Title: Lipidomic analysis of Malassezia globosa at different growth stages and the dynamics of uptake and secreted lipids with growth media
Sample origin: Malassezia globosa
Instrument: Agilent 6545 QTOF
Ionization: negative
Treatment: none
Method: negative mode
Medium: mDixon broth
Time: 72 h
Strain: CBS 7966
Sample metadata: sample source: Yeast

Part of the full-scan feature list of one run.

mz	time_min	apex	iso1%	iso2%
219.030	27.49	1.8e3	-	-
195.007	27.49	1.2e3	-	-
230.014	27.49	8.9e2	-	-
107.025	27.51	1.1e3	-	-
311.296	27.51	1.0e3	-	-
223.029	27.52	1.0e3	-	-
201.022	27.53	1.2e3	-	-
157.015	27.55	1.9e3	-	-
218.032	27.59	1.1e3	-	-
180.016	27.59	8.8e2	-	-
174.024	27.59	9.0e2	-	-
313.079	27.60	9.0e2	-	-
247.024	27.64	9.9e2	-	-
181.011	27.64	1.2e3	-	-
264.035	27.64	1.1e3	-	-
206.014	27.65	1.3e3	-	-
155.010	27.67	1.1e3	-	-
116.933	27.71	8.8e2	-	-
250.021	27.75	9.2e2	-	-
127.897	27.75	1.3e3	-	-
225.017	27.80	9.4e2	-	-
212.835	27.81	9.4e2	-	-
155.011	27.82	1.7e3	-	-
232.762	27.83	1.0e3	-	-
119.025	27.86	1.2e3	-	-
249.022	27.87	9.4e2	-	-
196.026	27.88	8.9e2	-	-
187.839	27.88	1.0e3	-	-
146.909	27.90	9.0e2	-	-
127.897	27.91	1.4e3	-	-
163.908	27.93	1.0e3	-	-
214.832	27.93	9.7e2	-	-
284.269	27.95	1.4e3	-	-
149.004	27.95	1.2e3	-	-
134.877	27.95	9.1e2	-	-
202.020	27.97	9.5e2	-	-
116.025	27.97	1.4e3	-	-
223.020	28.00	1.5e3	-	-
109.040	28.00	1.2e3	-	-
132.879	28.00	9.6e2	-	-
199.018	28.03	1.3e3	-	-
197.023	28.04	1.1e3	-	-
138.860	28.06	1.3e3	-	-
154.015	28.07	1.3e3	-	-
207.010	28.07	1.3e3	-	-
204.018	28.07	1.1e3	-	-
225.016	28.07	9.4e2	-	-
134.878	28.09	9.1e2	-	-
151.021	28.13	1.5e3	-	-
104.997	28.14	1.9e3	-	-
234.761	28.17	1.2e3	-	-
156.011	28.18	9.6e2	-	-
134.877	28.19	1.0e3	-	-
198.022	28.22	1.5e3	-	-
114.936	28.22	1.1e3	-	-
339.329	28.23	1.1e3	-	-
107.025	28.24	1.9e3	-	-
197.024	28.24	1.0e3	-	-
230.766	28.25	1.0e3	-	-
180.013	28.27	1.3e3	-	-
157.006	28.27	9.3e2	-	-
221.023	28.28	1.4e3	-	-
225.795	28.28	1.9e3	-	-
127.897	28.29	1.3e3	-	-
174.956	28.31	1.0e3	-	-
132.880	28.32	1.0e3	-	-
107.013	28.33	9.9e2	-	-
224.019	28.33	1.3e3	-	-
223.021	28.40	1.8e3	-	-
134.877	28.42	9.9e2	-	-
111.004	28.42	1.6e3	-	-
108.012	28.43	1.0e3	-	-
109.041	28.43	1.5e3	-	-
197.024	28.44	9.1e2	-	-
223.020	28.46	1.6e3	-	-
114.936	28.46	1.2e3	-	-
207.010	28.46	1.1e3	-	-
181.010	28.46	1.6e3	-	-
239.061	28.48	1.2e3	-	-
132.880	28.48	1.0e3	-	-
182.989	28.49	1.7e3	-	-
107.013	28.50	1.2e3	-	-
196.026	28.51	9.1e2	-	-
160.007	28.52	1.2e3	-	-
225.016	28.52	1.2e3	-	-
232.764	28.54	1.3e3	-	-
157.007	28.56	1.1e3	-	-
134.877	28.57	9.3e2	-	-
230.766	28.58	9.0e2	-	-
156.011	28.59	8.9e2	-	-
222.023	28.59	1.7e3	-	-
151.021	28.63	1.2e3	-	-
146.908	28.65	1.1e3	-	-
207.009	28.66	1.2e3	-	-
109.009	28.66	1.6e3	-	-
114.937	28.69	1.1e3	-	-
154.015	28.69	1.5e3	-	-
222.025	28.72	1.3e3	-	-
181.010	28.73	1.3e3	-	-
157.872	28.73	1.2e3	-	-
132.880	28.75	9.6e2	-	-
225.016	28.75	9.4e2	-	-
110.007	28.76	1.2e3	-	-
166.908	28.78	9.5e2	-	-
155.874	28.79	1.7e3	-	-
152.019	28.80	1.6e3	-	-
174.956	28.82	1.4e3	-	-
180.013	28.82	1.1e3	-	-
222.023	28.83	1.6e3	-	-
206.013	28.85	1.1e3	-	-
132.880	28.85	9.8e2	-	-
955.971	28.87	1.8e3	-	-
109.009	28.87	1.6e3	-	-
107.013	28.88	9.9e2	-	-
108.012	28.89	1.1e3	-	-
206.012	28.92	8.7e2	-	-
106.041	28.93	1.0e3	-	-
130.041	28.94	9.7e2	-	-
127.897	28.95	1.1e3	-	-
174.828	28.98	1.3e3	-	-
129.021	29.00	9.9e2	-	-
204.016	29.02	9.8e2	-	-
116.025	29.02	1.3e3	-	-
264.967	29.04	8.8e2	-	-
214.832	29.07	9.8e2	-	-
198.021	29.07	8.9e2	-	-
223.020	29.08	1.3e3	-	-
232.763	29.08	1.1e3	-	-
109.008	29.09	1.1e3	-	-
121.041	29.11	9.6e2	-	-
205.014	29.12	1.3e3	-	-
149.005	29.14	9.6e2	-	-
225.796	29.14	1.8e3	-	-
154.014	29.15	1.1e3	-	-
255.234	29.16	1.1e3	-	-
175.022	29.17	1.1e3	-	-
134.876	29.18	8.9e2	-	-
182.921	29.18	8.8e2	-	-
223.021	29.19	1.2e3	-	-
151.021	29.20	9.7e2	-	-
230.766	29.20	8.8e2	-	-
109.041	29.20	1.2e3	-	-
180.924	29.22	1.1e3	-	-
180.013	29.23	1.2e3	-	-
134.877	29.23	1.0e3	-	-
197.022	29.24	1.0e3	-	-
223.020	29.26	1.4e3	-	-
109.009	29.27	1.1e3	-	-
311.170	29.28	1.5e3	-	-
174.956	29.28	1.5e3	-	-
161.004	29.30	1.7e3	-	-
232.763	29.30	1.3e3	-	-
181.010	29.30	9.6e2	-	-
152.019	29.33	1.8e3	-	-
158.012	29.33	1.7e3	-	-
176.020	29.34	1.4e3	-	-
196.026	29.35	9.2e2	-	-
129.021	29.35	1.0e3	-	-
206.013	29.37	9.6e2	-	-
160.008	29.38	1.3e3	-	-
207.009	29.38	1.0e3	-	-
219.031	29.39	1.2e3	-	-
204.017	29.39	1.3e3	-	-
134.877	29.41	9.2e2	-	-
165.906	29.46	9.9e2	-	-
207.010	29.46	9.6e2	-	-
284.270	29.46	1.0e3	-	-
203.016	29.48	1.1e3	-	-
108.012	29.50	9.8e2	-	-
146.962	29.50	1.1e3	-	-
146.908	29.53	9.6e2	-	-
114.936	29.54	9.6e2	-	-
163.908	29.55	1.2e3	-	-
223.020	29.56	9.3e2	-	-
107.013	29.56	8.8e2	-	-
222.025	29.58	1.3e3	-	-
180.924	29.58	1.3e3	-	-
264.967	29.58	9.9e2	-	-
206.014	29.61	1.0e3	-	-
132.021	29.61	1.0e3	-	-
223.024	29.63	9.2e2	-	-
109.009	29.66	9.5e2	-	-
130.017	29.66	1.7e3	-	-
134.877	29.67	9.4e2	-	-
157.871	29.69	1.2e3	-	-
146.962	29.71	1.2e3	-	-
223.021	29.71	1.3e3	-	-
119.025	29.72	1.2e3	-	-
109.010	29.73	1.1e3	-	-
146.963	29.76	1.2e3	-	-
104.997	29.77	1.0e3	-	-
146.908	29.79	9.4e2	-	-
127.897	29.79	9.7e2	-	-
134.877	29.79	8.9e2	-	-
116.026	29.83	1.7e3	-	-
207.010	29.89	1.1e3	-	-
178.017	29.90	1.6e3	-	-
182.989	29.93	1.6e3	-	-
146.962	29.96	1.0e3	-	-
204.017	29.97	1.3e3	-	-
104.997	29.98	1.1e3	-	-
134.876	29.98	8.7e2	-	-
175.022	30.01	1.2e3	-	-
206.013	30.02	9.9e2	-	-
339.328	30.04	1.1e3	-	-
179.013	30.05	1.9e3	-	-
109.041	30.06	1.5e3	-	-
202.019	30.10	1.0e3	-	-
957.969	30.10	9.9e2	-	-
107.025	30.12	1.4e3	-	-
1036.995	30.12	9.0e2	-	-
121.041	30.12	8.8e2	-	-
132.879	30.14	9.7e2	-	-
138.860	30.18	1.0e3	-	-
132.021	30.18	9.5e2	-	-
134.008	30.20	1.7e3	-	-
230.766	30.20	9.2e2	-	-
311.170	30.21	1.7e3	-	-
108.012	30.24	9.5e2	-	-
148.008	30.25	9.0e2	-	-
264.967	30.26	1.2e3	-	-
180.924	30.26	1.1e3	-	-
255.234	30.27	1.2e3	-	-
109.008	30.28	9.6e2	-	-
132.879	30.28	9.0e2	-	-
157.015	30.29	1.3e3	-	-
182.921	30.29	1.1e3	-	-
107.025	30.32	1.8e3	-	-
223.021	30.32	1.1e3	-	-
196.026	30.33	9.3e2	-	-
134.878	30.33	8.8e2	-	-
203.016	30.35	1.3e3	-	-
174.956	30.39	1.6e3	-	-
149.005	30.41	9.8e2	-	-
134.009	30.42	1.6e3	-	-
175.022	30.42	1.4e3	-	-
146.963	30.43	9.9e2	-	-
293.180	30.46	8.8e2	-	-
223.021	30.47	9.4e2	-	-
134.877	30.49	1.0e3	-	-
207.010	30.52	8.7e2	-	-
155.874	30.55	1.5e3	-	-
138.860	30.56	1.1e3	-	-
149.005	30.57	8.9e2	-	-
107.013	30.58	1.5e3	-	-
109.009	30.61	1.2e3	-	-
106.041	30.61	8.8e2	-	-
116.026	30.62	1.4e3	-	-
114.936	30.63	1.4e3	-	-
176.020	30.63	1.3e3	-	-
157.016	30.63	9.1e2	-	-
219.029	30.68	9.3e2	-	-
104.998	30.70	9.4e2	-	-
182.988	30.72	1.3e3	-	-
220.028	30.77	1.7e3	-	-
152.019	30.83	1.1e3	-	-
130.041	30.84	8.8e2	-	-
104.997	30.86	1.3e3	-	-
207.009	30.87	9.9e2	-	-
219.030	30.88	1.2e3	-	-
